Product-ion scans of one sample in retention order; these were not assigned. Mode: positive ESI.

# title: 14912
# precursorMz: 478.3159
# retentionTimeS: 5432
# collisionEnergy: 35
#MZ	Height %
169.1267	3
191.2466	7
224.2343	4
234.8719	7
285.7239	3
288.0699	5
293.0658	3
297.2525	6
313.9554	5
332.2617	7
333.3163	3
337.1406	3
366.1612	4
377.2368	2
402.9978	4
404.0323	5
405.1306	3
417.2478	3
420.4565	5
432.7328	13
434.1242	7
435.0810	5
442.9823	13
447.0200	2
451.3911	4
454.2309	6
459.8926	26
460.8810	100

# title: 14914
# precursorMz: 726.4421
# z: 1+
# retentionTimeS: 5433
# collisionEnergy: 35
#MZ	Height %
230.2130	5
266.2202	4
290.9774	5
307.2914	4
311.2771	4
317.2191	4
335.3718	4
451.0536	4
462.4666	11
470.8491	4
474.5481	5
481.1260	5
485.2858	8
499.3640	4
511.6888	16
512.3190	23
529.2498	26
530.4227	100
539.5295	4
548.5761	4
606.4169	7
611.3604	4
624.4067	5
673.5222	4
674.5099	14
692.3325	15
708.6652	15
709.5331	6

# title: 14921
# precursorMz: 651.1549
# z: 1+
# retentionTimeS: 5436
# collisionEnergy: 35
#MZ	Height %
271.0766	100
433.2087	5
474.9594	3
519.1462	59
565.0711	7
591.2415	2
632.5331	2
633.5250	2

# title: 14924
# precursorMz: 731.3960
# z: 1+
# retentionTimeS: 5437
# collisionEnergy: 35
#MZ	Height %
263.2206	1
307.3382	1
481.2889	22
491.3914	100
492.3668	2
663.4621	2

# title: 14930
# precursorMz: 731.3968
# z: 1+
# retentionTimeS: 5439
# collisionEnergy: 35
#MZ	Height %
481.3327	27
491.3062	100
492.4030	2
569.4343	2
663.3578	1

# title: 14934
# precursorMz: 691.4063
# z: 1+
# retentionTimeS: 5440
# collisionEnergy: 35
#MZ	Height %
223.1962	3
229.1153	3
257.2629	8
343.1825	3
357.2914	100
391.3192	4
419.3970	5
437.3701	3
441.2315	3
473.1363	6
487.7428	5
493.3344	3
501.3845	10
503.4415	3
511.3953	26
527.4892	5
529.3541	81
547.0632	5
553.6884	4
571.5191	3
587.4942	4
591.6406	3
599.5021	3
616.3413	3
637.0038	4
645.5945	3
655.3451	17
673.4082	47

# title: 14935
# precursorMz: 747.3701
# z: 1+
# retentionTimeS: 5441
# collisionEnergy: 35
#MZ	Height %
278.2558	20
286.1740	12
307.1275	12
336.1592	17
373.1943	27
381.3752	13
442.2636	14
507.0641	75
511.1877	11
514.4604	14
533.1613	38
540.5560	14
556.2419	13
583.7154	16
585.1882	17
593.5447	13
596.7366	14
617.2684	13
643.3291	12
676.6909	22
678.0538	26
684.5273	13
687.1450	33
700.8940	27
703.3449	18
713.5287	11
728.3029	60
729.3691	100

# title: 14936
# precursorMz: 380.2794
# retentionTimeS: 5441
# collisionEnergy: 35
#MZ	Height %
118.9794	8
133.1210	27
134.0545	14
140.0067	9
145.1672	10
146.8983	13
162.0696	9
189.0453	24
206.8970	35
217.1288	52
232.0843	11
235.0240	100
238.1892	11
243.2263	15
255.9792	9
280.1014	91
292.9690	12
295.2675	10
296.1166	9
310.3539	9
312.1260	14
320.3901	22
322.1960	15
324.1274	13
336.2820	14
339.1477	12
362.3326	71
363.1926	61

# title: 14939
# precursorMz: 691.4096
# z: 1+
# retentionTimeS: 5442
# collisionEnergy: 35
#MZ	Height %
257.1245	13
347.2998	3
357.2433	77
375.2989	3
377.0392	3
387.2914	2
419.4216	5
437.3140	5
441.0526	5
461.6862	4
473.2956	3
493.3232	2
501.3499	5
509.4678	3
511.5196	24
517.4326	3
527.3580	3
529.3494	100
547.2751	9
557.1396	3
607.8891	2
617.5582	4
631.5339	4
637.3633	4
655.5261	6
661.4115	2
672.8688	4
673.5370	23

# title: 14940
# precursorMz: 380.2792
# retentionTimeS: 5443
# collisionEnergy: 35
#MZ	Height %
167.1808	5
169.1862	8
185.8113	6
207.1605	12
219.0561	5
221.1388	9
234.9139	88
240.0143	7
245.0791	28
247.0918	6
261.1006	6
262.9026	7
276.3028	7
279.9767	100
293.3188	8
301.1785	7
304.2090	8
310.2623	19
311.9990	8
320.3319	10
321.0564	8
330.3630	9
344.3364	7
350.0754	14
352.0362	8
362.2261	73
363.3135	63
378.3810	9

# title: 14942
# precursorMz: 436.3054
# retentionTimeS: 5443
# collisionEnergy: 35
#MZ	Height %
147.0247	20
161.0787	6
180.2315	10
186.2348	18
190.9881	7
194.1781	10
231.2734	8
251.1270	7
270.7215	11
277.8004	32
292.3172	11
299.9661	8
303.9882	6
344.3725	18
351.2648	8
356.4100	18
372.9691	16
377.2607	15
379.2953	9
390.1113	24
391.0453	7
400.2992	33
400.9862	29
404.9785	9
408.6964	13
417.0211	7
418.4943	100
419.2447	75

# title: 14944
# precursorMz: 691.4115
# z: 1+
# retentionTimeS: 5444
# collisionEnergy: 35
#MZ	Height %
257.2505	16
267.2243	2
271.1065	2
287.3345	3
357.2309	100
365.4028	2
373.2840	2
413.0403	2
419.4889	3
429.2907	2
435.3441	3
483.5460	3
485.3807	2
493.3051	2
501.5146	2
507.5519	2
511.3010	14
511.9265	6
513.4349	2
519.4718	2
529.4161	74
547.4254	5
565.3763	3
567.4060	2
569.1544	2
637.4124	3
655.5706	8
673.2750	22

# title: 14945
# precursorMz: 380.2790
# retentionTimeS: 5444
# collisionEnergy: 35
#MZ	Height %
121.0336	3
133.1549	4
164.9552	3
176.1277	4
181.1738	5
182.1567	4
189.1164	40
196.2195	5
207.1974	8
216.0746	3
233.2137	3
235.1431	55
239.8858	4
245.2510	9
265.0037	3
279.8010	28
310.2196	9
317.2190	3
320.2465	12
321.2633	11
322.1945	20
335.0423	5
342.1715	3
345.2145	4
352.3531	5
362.2883	100
363.2781	42
364.7569	4

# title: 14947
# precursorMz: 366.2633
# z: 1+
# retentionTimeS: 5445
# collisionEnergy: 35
#MZ	Height %
110.9356	4
117.9472	3
118.9951	6
123.1175	7
132.9225	4
156.0218	3
189.1564	9
197.9385	3
207.1184	13
217.0951	14
226.2516	3
234.7870	72
257.2852	4
266.0378	48
266.9333	3
268.0216	6
276.8763	7
290.1910	3
308.2849	4
320.1386	5
324.0601	6
325.2930	5
331.0735	5
335.3837	8
338.3668	9
348.3665	100
349.3029	11
351.3780	5

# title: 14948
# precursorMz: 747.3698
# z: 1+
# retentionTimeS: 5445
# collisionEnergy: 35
#MZ	Height %
359.6637	9
363.2296	14
371.2693	26
413.2285	11
433.2950	21
435.2941	13
457.2181	10
469.2455	19
497.1910	15
502.4520	14
503.3150	30
507.3083	100
519.2661	8
520.4471	17
533.3113	12
539.4399	11
561.3431	13
615.3591	9
627.5682	9
647.3939	17
675.8458	9
682.0401	10
689.4125	10
698.3515	13
701.2527	17
717.0120	12
728.3704	47
729.6230	33

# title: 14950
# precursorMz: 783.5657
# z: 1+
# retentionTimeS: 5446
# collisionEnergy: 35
#MZ	Height %
266.9118	8
389.1771	8
461.3079	9
503.5230	18
510.4594	7
513.2704	5
539.4858	8
541.7104	8
542.3846	8
551.1774	5
554.3929	8
570.3670	16
573.2410	5
603.4033	13
611.2893	8
621.2355	100
663.4122	37
669.4512	11
672.5735	5
688.1447	5
712.1635	5
726.8051	6
729.5144	13
747.0988	66
747.8629	16
762.3522	9
765.3248	48
766.5616	8

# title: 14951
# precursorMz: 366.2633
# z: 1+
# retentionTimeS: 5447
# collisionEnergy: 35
#MZ	Height %
156.9595	4
158.1118	2
161.8280	3
189.1188	15
197.1546	3
207.0846	6
217.2497	14
230.7746	4
235.1967	47
248.1603	6
266.0266	45
270.2537	2
274.2570	6
276.1223	2
278.0718	2
289.0305	2
306.3586	5
320.2912	3
324.1959	2
325.0580	3
330.6792	9
337.2865	2
339.2993	3
344.8130	3
347.2915	4
348.2909	100
349.2849	13
351.0755	4

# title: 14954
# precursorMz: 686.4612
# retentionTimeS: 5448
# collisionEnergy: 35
#MZ	Height %
291.2624	17
308.2866	24
346.1558	15
362.3947	19
372.1750	41
389.7209	22
403.1895	15
408.4532	48
413.1013	22
422.3005	50
431.1693	68
454.4870	20
479.5646	26
489.4333	26
533.1968	25
567.2984	15
574.4888	18
601.1271	18
611.1075	27
618.9467	21
624.2325	24
626.2795	25
628.5956	17
653.9681	19
658.7357	15
667.8382	68
668.5344	100
669.6427	41

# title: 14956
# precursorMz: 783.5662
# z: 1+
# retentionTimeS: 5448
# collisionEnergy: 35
#MZ	Height %
251.0744	4
395.3832	4
459.7280	3
503.2733	18
521.7292	4
553.6182	14
603.5772	7
611.3381	5
614.3917	3
621.1805	55
636.5840	4
639.2302	5
663.3024	18
687.4054	16
693.5547	7
707.5729	10
709.1992	6
713.2112	5
723.3730	6
725.6938	4
729.2735	11
735.4999	4
747.3654	100
748.4788	13
752.0289	5
753.8442	5
765.3168	64
766.1176	5

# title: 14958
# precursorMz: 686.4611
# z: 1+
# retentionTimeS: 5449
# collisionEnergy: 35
#MZ	Height %
293.0004	21
297.1160	33
368.1376	22
406.2766	25
436.4361	22
468.4183	38
477.1454	22
512.2224	100
545.4343	22
548.2450	29
571.6423	57
574.8201	47
580.7825	22
584.4755	34
596.4948	24
611.2652	50
611.9740	24
623.1439	79
626.7421	21
633.2418	52
636.7568	32
639.8578	42
644.4916	36
650.5041	90
654.0134	62
654.8541	37
668.3909	47
669.3519	72

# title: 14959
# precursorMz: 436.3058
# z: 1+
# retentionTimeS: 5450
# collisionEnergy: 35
#MZ	Height %
198.0877	6
204.0453	6
272.1878	12
273.2814	13
282.1589	9
287.2559	6
299.1586	15
300.1336	13
302.3052	12
314.1429	6
329.1220	13
332.4043	6
340.8494	5
348.3870	12
350.1028	5
355.1170	12
358.2767	5
377.8432	16
381.1869	8
384.8219	6
390.1491	8
390.7735	6
394.7880	8
399.3678	8
401.2809	7
404.8839	22
418.3991	100
419.2750	35

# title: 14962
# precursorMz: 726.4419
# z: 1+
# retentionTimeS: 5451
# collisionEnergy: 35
#MZ	Height %
227.0808	2
301.2970	2
307.2368	8
391.1963	2
419.3424	2
437.1382	3
438.9843	2
455.5300	3
461.4369	16
471.2599	2
475.4267	3
493.3913	4
501.2318	1
511.4548	22
529.3290	100
529.9388	2
547.3095	10
603.3859	2
605.2534	3
638.9377	2
649.5262	3
655.6171	2
673.4147	16
690.4533	2
691.3612	13
707.6266	3
708.3953	3
709.3953	3

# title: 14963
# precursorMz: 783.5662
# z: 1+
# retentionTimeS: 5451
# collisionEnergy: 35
#MZ	Height %
278.9943	5
299.7150	5
410.8956	8
441.1436	5
443.3000	5
459.1158	5
461.1345	4
503.3682	10
521.2673	14
529.6537	10
537.2495	4
571.4448	4
578.5602	5
603.3941	13
619.6728	8
621.3400	53
662.8708	6
663.4818	17
687.5828	9
693.5587	7
711.3593	8
723.1227	9
729.3968	6
735.2523	5
736.8238	9
747.2441	100
749.3162	4
765.4446	38

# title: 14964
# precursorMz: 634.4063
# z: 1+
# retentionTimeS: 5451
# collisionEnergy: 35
#MZ	Height %
237.1441	3
255.3196	1
282.3148	10
313.2507	23
335.2162	1
378.2421	1
407.2701	3
492.8141	8
493.4460	100
536.4517	2
562.4867	1
574.2361	2
584.9540	1
591.3675	16
616.4091	54

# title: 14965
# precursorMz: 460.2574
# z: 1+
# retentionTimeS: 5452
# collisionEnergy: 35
#MZ	Height %
158.9074	14
173.9464	26
200.2262	50
222.0557	46
253.2634	18
269.2459	14
280.1704	21
314.2694	34
329.9364	31
333.0944	41
353.1788	44
368.3010	33
376.3901	16
386.3515	22
387.9218	48
396.7766	26
411.3348	52
414.3221	51
424.8771	100
429.0219	18
441.8913	71
443.0594	67
446.2803	60

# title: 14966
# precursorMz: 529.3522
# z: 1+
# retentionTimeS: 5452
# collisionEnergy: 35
#MZ	Height %
187.0530	3
209.0484	4
213.1357	5
223.1890	25
245.2090	3
251.1303	4
255.1421	7
267.3165	3
283.2156	4
286.0792	3
297.3574	7
301.3181	5
309.1758	3
317.1988	5
327.0435	3
355.2487	3
401.3637	6
409.2233	4
419.4030	7
427.1408	3
437.3207	18
445.4639	5
455.2743	19
493.1191	5
493.8137	5
501.4035	3
511.3224	100
512.2206	4

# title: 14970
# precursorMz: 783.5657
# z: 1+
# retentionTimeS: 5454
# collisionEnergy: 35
#MZ	Height %
313.2088	14
330.0887	23
333.3428	29
396.2985	17
425.3708	10
447.1284	9
467.7070	13
471.3630	33
503.4421	19
504.3958	31
515.3708	48
522.0512	24
529.4055	18
530.3550	26
577.3842	13
587.5887	22
603.1907	9
604.2296	31
608.3127	19
622.2208	48
643.3663	17
648.4238	31
672.5950	11
700.1732	20
748.5759	29
764.5774	15
766.4186	100
767.5145	56

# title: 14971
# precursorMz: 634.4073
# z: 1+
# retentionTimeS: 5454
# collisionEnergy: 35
#MZ	Height %
236.8107	3
282.3365	12
313.2983	19
335.1678	1
407.3043	7
493.3547	100
536.8289	1
574.3051	1
590.6244	2
591.3660	12
616.4445	53

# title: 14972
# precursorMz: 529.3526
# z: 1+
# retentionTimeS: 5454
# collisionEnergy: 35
#MZ	Height %
159.0180	4
195.2208	6
215.1207	3
223.1633	22
227.0255	3
263.3022	3
283.2014	7
295.2732	3
297.0446	5
299.2031	7
301.2361	11
321.1838	4
327.1917	3
335.1896	3
373.3660	3
391.3531	5
409.4174	5
415.3608	4
419.3633	24
437.4605	25
441.2864	3
455.4339	15
459.4553	7
473.4250	6
483.1993	4
493.4208	7
501.3937	4
511.3460	100

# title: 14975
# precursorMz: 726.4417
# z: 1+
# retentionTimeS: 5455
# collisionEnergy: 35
#MZ	Height %
251.2040	2
267.1013	2
283.1915	2
297.2662	6
301.2231	4
307.2353	5
357.4360	2
437.3918	3
457.3417	3
461.4221	12
463.4901	2
467.5710	2
471.4375	2
473.4614	2
493.2785	4
501.4409	6
511.3488	29
529.3361	100
547.2479	12
577.7806	2
605.2778	2
647.4357	2
665.3246	2
673.4000	15
691.0103	14
691.6208	7
707.3860	5
709.3054	3

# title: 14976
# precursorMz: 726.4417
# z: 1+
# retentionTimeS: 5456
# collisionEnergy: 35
#MZ	Height %
213.2161	8
311.1358	9
323.7808	7
327.3411	7
333.2444	7
420.3616	13
438.1334	8
449.3018	9
455.7484	6
457.2878	7
462.3099	11
475.4340	7
479.3663	6
483.5721	9
512.4230	23
529.5388	43
530.4100	100
540.4136	14
548.0162	15
643.4843	7
647.4506	7
673.3127	13
674.5818	22
682.8141	11
691.2386	9
692.3699	17
708.4771	7
709.6024	6

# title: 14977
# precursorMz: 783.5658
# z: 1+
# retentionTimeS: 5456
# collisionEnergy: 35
#MZ	Height %
353.8528	18
372.3681	12
491.5618	18
503.0446	24
504.6882	15
506.6755	19
507.5117	13
523.4106	50
529.4390	35
588.4573	21
609.9127	13
612.5760	13
620.0115	15
622.1803	100
623.9466	14
643.4496	22
678.4912	22
684.3823	12
703.2914	35
719.5040	13
721.4774	12
733.6707	19
739.4305	22
742.7107	14
748.7335	25
752.3861	12
765.3994	14
766.3278	78

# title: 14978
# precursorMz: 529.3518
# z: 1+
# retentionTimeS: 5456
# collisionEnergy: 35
#MZ	Height %
159.1191	5
171.0611	6
185.1317	6
209.2584	4
211.1105	4
223.1713	27
227.0576	6
229.1549	4
269.2755	5
283.1932	7
285.2051	4
297.2696	10
301.3177	11
325.3093	4
339.3024	4
383.2505	4
391.3876	5
401.4349	7
409.2422	6
419.3288	24
437.3167	22
455.4028	18
459.4724	5
473.4695	6
485.2337	4
493.3957	12
501.4689	7
511.3377	100

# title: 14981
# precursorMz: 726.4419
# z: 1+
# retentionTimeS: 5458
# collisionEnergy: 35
#MZ	Height %
287.2652	6
321.3989	11
399.2205	8
431.4811	5
437.5150	13
453.8183	7
459.4163	11
461.4297	8
462.5476	7
477.6763	10
493.4591	9
502.3719	14
507.4528	5
512.2469	64
521.2455	7
529.5511	42
530.4664	100
548.5057	6
579.3836	8
595.2762	11
607.6086	5
638.5692	8
645.4290	7
674.1293	25
692.1458	8
708.2968	6
709.3217	13
710.0443	7

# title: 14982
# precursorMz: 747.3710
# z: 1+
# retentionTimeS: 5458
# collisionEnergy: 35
#MZ	Height %
234.1610	20
279.0546	23
297.1695	17
315.1487	23
335.3474	18
449.3903	20
500.5273	33
507.3871	100
508.4471	21
530.4672	30
533.1036	18
549.2867	39
556.2465	19
561.2245	47
585.1379	29
604.7668	18
623.7562	18
631.1026	29
643.2841	32
659.3589	29
679.1448	54
686.3727	20
687.3343	32
689.5073	22
710.1910	21
715.4992	41
728.3653	75
729.3628	97

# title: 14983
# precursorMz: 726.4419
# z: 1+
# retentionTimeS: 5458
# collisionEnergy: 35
#MZ	Height %
297.2766	11
307.1918	19
309.2638	35
396.1151	22
420.2668	12
437.8953	12
458.1044	15
475.3640	13
491.3974	9
501.3632	10
511.4280	12
519.3235	14
529.4174	25
530.5981	27
531.4263	100
535.5630	10
549.3403	43
554.1675	9
564.1913	15
616.6851	13
626.2446	10
648.8771	18
668.2784	10
668.9330	12
669.8084	22
675.3144	54
693.2911	30
709.7995	22

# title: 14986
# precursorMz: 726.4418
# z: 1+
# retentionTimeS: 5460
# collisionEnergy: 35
#MZ	Height %
297.1062	11
331.2875	8
348.3941	14
369.1060	7
404.3055	7
420.5130	8
449.7229	11
461.3300	13
462.3718	16
465.4629	14
492.2178	8
494.4344	25
511.4548	24
512.4243	51
529.3668	19
530.5317	100
536.4955	7
562.1252	8
575.4974	9
606.3201	7
625.9829	10
656.2636	11
674.5028	18
683.3903	14
692.4603	26
696.2651	8
708.6036	21
709.5184	28

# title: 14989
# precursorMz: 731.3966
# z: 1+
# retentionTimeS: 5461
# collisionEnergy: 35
#MZ	Height %
481.2202	35
482.3868	1
491.2907	100
492.4974	2
569.3817	2
663.4700	3

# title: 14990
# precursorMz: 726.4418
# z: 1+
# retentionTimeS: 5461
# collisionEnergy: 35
#MZ	Height %
295.9156	14
373.3329	14
409.2112	18
463.5267	15
485.2758	15
489.0317	18
492.1778	14
501.3243	24
512.8185	37
513.6060	36
529.3582	37
530.5817	42
531.5028	100
549.4591	15
580.1237	15
596.5671	14
599.0341	26
619.3204	13
625.3122	15
645.5274	28
669.3243	16
675.4130	32
682.5912	22
687.5581	19
693.2235	66
704.5558	45
710.1054	69
711.0071	19

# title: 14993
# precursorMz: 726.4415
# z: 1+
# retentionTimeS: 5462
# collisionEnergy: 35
#MZ	Height %
239.1057	6
286.1122	10
297.3552	9
365.1289	14
393.0892	11
396.4885	7
402.9499	9
422.4250	10
463.7900	8
480.2973	8
512.9008	13
515.0569	16
521.2610	7
529.3071	23
530.1373	12
531.4420	100
549.4977	11
553.6022	11
562.3494	6
599.5838	11
610.0981	19
639.5889	6
642.3203	11
687.1764	7
690.8596	12
693.6920	9
709.9004	21
710.9716	35

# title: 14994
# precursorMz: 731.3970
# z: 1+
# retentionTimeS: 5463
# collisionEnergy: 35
#MZ	Height %
481.2458	32
491.2889	100
492.2845	1
663.4411	3

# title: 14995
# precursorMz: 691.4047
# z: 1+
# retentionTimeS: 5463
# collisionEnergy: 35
#MZ	Height %
199.1192	4
299.1689	3
357.1635	8
401.3256	4
420.3662	8
437.2746	11
438.2736	8
484.2698	3
501.3237	3
502.4042	9
511.3581	27
512.3720	36
519.5106	4
520.3910	4
528.4633	9
529.3245	71
530.4832	100
547.3741	3
548.3798	6
564.3222	5
596.3680	3
606.3285	4
610.4892	4
638.3118	8
655.5715	12
656.4920	8
673.5658	18
674.4268	55

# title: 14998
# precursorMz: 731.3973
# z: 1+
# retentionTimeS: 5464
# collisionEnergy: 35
#MZ	Height %
481.2512	27
491.3026	100
492.4473	3
663.5077	2

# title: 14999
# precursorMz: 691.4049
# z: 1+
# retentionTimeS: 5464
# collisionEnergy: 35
#MZ	Height %
267.1595	4
302.2867	5
303.2763	5
357.1414	7
358.3665	6
420.4245	9
442.1845	8
455.6658	5
473.8496	5
493.5135	5
494.4723	4
501.3297	5
502.4501	14
511.3583	21
512.4132	29
527.4406	4
528.5247	5
529.3969	61
530.4057	100
548.1596	12
566.2609	7
592.4731	8
620.4396	7
638.3636	10
655.3365	12
656.4651	13
673.3115	12
674.4254	59

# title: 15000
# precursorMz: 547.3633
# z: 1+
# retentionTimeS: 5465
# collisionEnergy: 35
#MZ	Height %
215.2294	3
227.2517	2
228.9331	5
267.2754	2
277.2439	2
296.3019	23
297.2151	8
307.1829	2
333.0251	3
335.3128	2
401.3721	3
409.4401	3
419.3743	4
437.3987	5
447.0908	2
455.3124	5
461.4871	2
473.4474	6
475.5195	2
485.3978	2
489.3842	2
491.2597	4
493.6708	2
501.2885	5
503.5212	2
511.3683	22
528.1276	2
529.3290	100

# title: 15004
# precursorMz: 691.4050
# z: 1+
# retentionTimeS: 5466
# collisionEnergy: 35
#MZ	Height %
227.1306	3
263.1110	2
267.2074	3
301.2286	3
357.2344	4
359.3000	2
391.3454	3
401.3164	3
419.3294	7
437.2746	4
441.2720	4
455.3271	4
461.4132	7
483.3567	3
487.4058	3
501.3226	9
509.2320	3
511.3680	37
519.1546	3
527.3663	6
529.3494	100
547.4800	8
553.2670	3
581.6094	3
613.2094	2
637.5090	6
655.3720	16
673.4227	50

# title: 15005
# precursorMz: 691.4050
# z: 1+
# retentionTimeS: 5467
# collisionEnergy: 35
#MZ	Height %
223.1333	5
227.1415	4
295.1356	4
357.3840	4
399.3409	5
409.3492	5
420.4908	4
437.5178	6
441.1921	4
442.2609	5
456.4661	5
462.3313	7
502.5569	12
511.3235	20
512.4141	27
520.4037	5
527.3264	4
528.7565	11
529.4928	47
530.4116	100
548.4568	6
626.6382	4
631.9737	6
638.6082	6
656.2946	13
661.3383	4
673.6313	21
674.4116	46

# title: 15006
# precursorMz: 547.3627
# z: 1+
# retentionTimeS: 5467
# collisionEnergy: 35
#MZ	Height %
227.0634	3
229.1281	2
279.0863	2
283.2388	3
293.1755	2
301.2747	3
307.1640	1
309.3803	2
325.3608	1
357.3469	3
375.2792	4
401.2817	3
413.3940	3
419.2504	5
437.4184	4
455.4667	4
457.4862	1
459.3645	2
461.2475	1
463.2003	2
473.3795	4
475.4221	1
493.4107	3
501.3587	2
503.4494	2
511.3999	26
528.7276	8
529.3864	100

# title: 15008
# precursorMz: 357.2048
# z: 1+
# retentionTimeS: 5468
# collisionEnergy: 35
#MZ	Height %
122.9123	1
177.0973	2
197.0023	1
203.1795	2
225.0262	1
231.1687	2
241.1206	2
247.1964	15
257.1187	100
268.8716	4
283.0659	3
297.3179	1
315.3786	4
320.9444	4
325.0635	1
329.7308	1
338.3073	25
339.3528	38

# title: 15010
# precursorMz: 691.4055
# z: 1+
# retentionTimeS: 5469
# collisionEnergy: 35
#MZ	Height %
307.2719	3
313.3885	2
341.2193	3
375.2717	2
393.3771	2
401.2544	3
407.2888	2
419.3001	5
437.3566	5
441.2771	5
461.4354	4
473.5049	2
493.5999	3
499.3373	3
501.4251	14
503.3605	2
511.3068	31
527.4267	4
529.3503	100
545.3564	2
547.3087	5
553.4475	2
571.3516	5
595.2864	3
619.2801	3
637.3295	6
655.4211	11
673.3691	45

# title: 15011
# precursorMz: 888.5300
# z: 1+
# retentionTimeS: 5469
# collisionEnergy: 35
#MZ	Height %
326.9100	9
369.4277	16
419.2562	17
475.4626	13
477.5845	11
479.2849	10
511.8894	8
529.4539	100
557.1426	7
586.2432	13
609.2457	20
614.2165	9
631.4748	11
637.7573	13
662.5285	7
673.5269	70
688.9125	9
690.9042	10
691.6636	14
724.8009	15
740.0078	7
754.2579	19
787.2922	8
829.9635	9
830.9097	11
835.6354	8
844.9686	9
870.8548	16

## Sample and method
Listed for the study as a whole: Petroselinum crispum, blank sample
MS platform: LTQ-FT (Thermo Fisher Scientific)
Sample: treatment: greenhouse grown, 34S labeled; tissue: shoot; cultivar: Paramount
Data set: LC-MS analysis of parsley
